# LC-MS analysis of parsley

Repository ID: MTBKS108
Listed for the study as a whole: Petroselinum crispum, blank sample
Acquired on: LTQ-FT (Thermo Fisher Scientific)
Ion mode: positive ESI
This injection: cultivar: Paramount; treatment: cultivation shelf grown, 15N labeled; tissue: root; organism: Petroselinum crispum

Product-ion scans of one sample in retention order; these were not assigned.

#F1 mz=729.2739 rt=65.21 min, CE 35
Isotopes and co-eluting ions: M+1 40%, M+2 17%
• 599.3913 ... 100.0
• 581.3904 ... 30.6
• 453.2800 ... 18.7
• 598.6195 ... 14.7
• 323.2191 ... 14.5
• 277.1663 ... 11.7
• 305.1663 ... 9.5
• 711.5313 ... 5.9
• 435.2566 ... 4.4
• 452.3011 ... 4.2
• 580.4031 ... 4.2
• 710.5524 ... 4.1
• 600.3591 ... 2.6
• 322.3047 ... 2.5

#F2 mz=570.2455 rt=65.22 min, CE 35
• 439.2139 ... 100.0
• 551.3625 ... 99.8
• 421.2425 ... 78.6
• 422.3209 ... 40.7
• 493.2605 ... 32.2
• 259.1371 ... 28.0
• 440.4119 ... 23.5
• 552.4626 ... 23.4
• 291.1925 ... 14.9
• 403.2512 ... 13.9
• 405.2974 ... 11.2
• 475.3691 ... 10.2
• 389.2485 ... 9.7
• 369.3978 ... 9.4
• 277.2348 ... 9.0
• 494.3427 ... 8.6
• 317.2475 ... 8.2
• 275.2966 ... 7.7
• 335.1824 ... 7.0
• 181.0849 ... 7.0
• 185.1197 ... 6.6
• 273.1972 ... 6.4
• 423.3759 ... 6.3
• 525.4372 ... 5.6
• 363.2136 ... 4.8
• 189.1788 ... 4.7
• 293.1218 ... 4.2
• 533.4685 ... 4.2

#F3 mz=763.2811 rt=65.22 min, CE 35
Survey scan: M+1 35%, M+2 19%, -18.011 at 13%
• 633.3570 ... 100.0
• 615.3832 ... 25.0
• 597.2784 ... 17.0
• 745.4340 ... 5.8
• 571.3939 ... 2.8
• 744.6639 ... 2.6
• 445.1251 ... 2.0

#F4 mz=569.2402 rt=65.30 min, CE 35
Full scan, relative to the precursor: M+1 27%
• 421.3173 ... 100.0
• 551.5233 ... 75.2
• 420.3325 ... 66.9
• 439.2879 ... 60.4
• 550.8482 ... 38.2
• 493.3127 ... 30.9
• 259.2566 ... 30.6
• 438.4316 ... 27.9
• 291.1393 ... 20.0
• 419.2987 ... 17.2
• 389.3565 ... 14.0
• 369.2830 ... 12.1
• 492.3860 ... 10.6
• 185.0889 ... 9.9
• 277.1908 ... 9.3
• 465.2549 ... 8.8
• 403.1217 ... 8.0
• 181.0408 ... 7.7
• 275.2940 ... 7.6
• 437.4595 ... 7.4
• 273.2357 ... 6.9
• 317.1890 ... 6.2
• 475.3237 ... 6.0
• 334.2374 ... 6.0
• 524.3970 ... 5.8
• 363.2803 ... 5.7
• 405.4343 ... 5.1
• 221.1023 ... 5.1

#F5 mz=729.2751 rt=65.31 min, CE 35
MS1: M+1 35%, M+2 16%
• 599.3921 ... 100.0
• 581.3469 ... 35.7
• 453.3126 ... 23.3
• 598.6243 ... 18.9
• 323.1226 ... 14.4
• 277.2044 ... 13.5
• 711.3627 ... 10.0
• 305.1780 ... 7.9
• 452.3585 ... 5.5
• 435.2841 ... 4.2
• 580.3089 ... 4.1
• 535.3166 ... 3.5
• 529.2415 ... 2.7
• 322.2780 ... 2.6
• 287.2671 ... 2.1

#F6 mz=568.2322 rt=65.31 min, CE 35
• 419.3110 ... 100.0
• 420.2744 ... 26.8
• 437.2684 ... 26.4
• 523.3366 ... 8.6
• 491.3032 ... 7.2
• 438.3089 ... 7.1
• 333.1718 ... 6.5
• 549.3350 ... 4.2
• 550.4363 ... 3.9
• 492.3193 ... 2.8
• 524.3579 ... 2.7
• 291.2884 ... 2.6
• 387.2525 ... 2.4

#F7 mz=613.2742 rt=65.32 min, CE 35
• 595.2560 ... 100.0
• 577.3603 ... 40.9
• 581.4762 ... 17.7
• 559.3528 ... 11.2
• 455.3429 ... 10.9
• 401.1953 ... 8.9
• 563.3007 ... 7.4
• 395.2933 ... 6.1
• 465.3574 ... 6.0
• 482.3167 ... 5.8
• 549.3527 ... 5.4
• 437.1921 ... 4.3
• 429.3179 ... 4.2
• 383.1526 ... 3.7
• 536.3527 ... 3.6
• 545.4866 ... 3.5
• 425.2747 ... 3.4
• 483.3066 ... 3.4
• 481.5302 ... 3.3
• 517.3130 ... 3.3
• 407.2484 ... 2.9
• 409.2358 ... 2.9
• 447.3505 ... 2.5
• 419.2038 ... 2.4
• 369.2149 ... 2.3
• 445.2615 ... 2.1

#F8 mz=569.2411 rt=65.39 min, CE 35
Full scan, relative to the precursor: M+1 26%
• 421.2893 ... 100.0
• 551.4981 ... 86.0
• 420.3485 ... 81.3
• 439.3925 ... 53.8
• 259.2567 ... 29.7
• 493.4033 ... 29.4
• 291.1247 ... 28.5
• 369.2908 ... 21.0
• 438.4255 ... 20.5
• 419.2409 ... 18.0
• 550.4520 ... 14.3
• 465.3421 ... 13.9
• 389.3620 ... 13.6
• 184.9631 ... 12.6
• 403.3080 ... 10.3
• 524.4187 ... 7.9
• 533.3521 ... 7.8
• 275.2463 ... 7.3
• 273.2733 ... 6.2
• 475.3744 ... 6.2
• 221.1009 ... 6.0
• 335.2938 ... 5.5
• 181.0238 ... 5.4
• 277.0493 ... 5.4
• 523.5276 ... 5.0
• 189.1948 ... 4.7
• 341.1410 ... 4.6
• 405.4427 ... 4.6

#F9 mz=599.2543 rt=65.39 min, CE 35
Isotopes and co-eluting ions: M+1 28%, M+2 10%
• 567.3177 ... 100.0
• 491.1810 ... 27.3
• 437.2912 ... 23.1
• 566.4694 ... 19.4
• 549.4409 ... 13.4
• 341.3325 ... 12.0
• 521.3165 ... 7.0
• 367.3726 ... 5.0
• 523.3416 ... 4.9
• 463.3504 ... 4.8
• 581.3150 ... 4.6
• 419.3419 ... 4.2
• 289.2668 ... 4.2
• 469.2444 ... 2.9
• 387.2828 ... 2.3
• 436.2385 ... 2.1

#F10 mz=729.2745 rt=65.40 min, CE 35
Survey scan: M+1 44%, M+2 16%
• 599.4246 ... 100.0
• 581.3982 ... 32.5
• 453.2330 ... 19.7
• 598.5846 ... 18.2
• 277.2072 ... 12.5
• 323.2042 ... 10.5
• 711.5274 ... 8.7
• 580.5536 ... 6.9
• 305.1905 ... 5.9
• 452.2613 ... 3.8
• 435.2892 ... 3.6
• 710.6381 ... 3.3
• 322.3400 ... 3.0
• 535.3311 ... 2.2
• 529.3271 ... 2.1

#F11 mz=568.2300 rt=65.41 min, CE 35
• 419.2656 ... 100.0
• 420.3260 ... 27.1
• 437.2057 ... 25.3
• 491.3334 ... 7.1
• 438.3278 ... 6.5
• 333.1927 ... 5.7
• 523.3666 ... 5.0
• 550.3477 ... 4.0
• 291.2776 ... 3.4
• 492.4657 ... 3.3
• 549.3431 ... 3.0
• 277.1095 ... 2.1

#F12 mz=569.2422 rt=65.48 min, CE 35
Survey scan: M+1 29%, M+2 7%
• 551.3544 ... 100.0
• 421.2768 ... 97.9
• 420.3860 ... 63.6
• 439.3868 ... 46.7
• 493.2919 ... 28.1
• 291.1956 ... 25.1
• 389.3810 ... 23.8
• 369.2579 ... 22.2
• 259.1896 ... 20.5
• 438.4449 ... 19.5
• 419.3961 ... 15.6
• 550.2892 ... 15.2
• 185.0152 ... 13.1
• 465.3114 ... 11.8
• 492.2975 ... 10.1
• 403.1722 ... 8.5
• 273.1247 ... 7.6
• 335.3170 ... 7.2
• 221.2068 ... 6.5
• 475.4372 ... 6.1
• 275.1703 ... 5.9
• 341.3244 ... 5.9
• 343.2983 ... 5.4
• 533.1104 ... 5.0
• 405.2825 ... 4.9
• 437.4725 ... 4.8
• 523.3445 ... 4.6
• 351.3222 ... 3.9
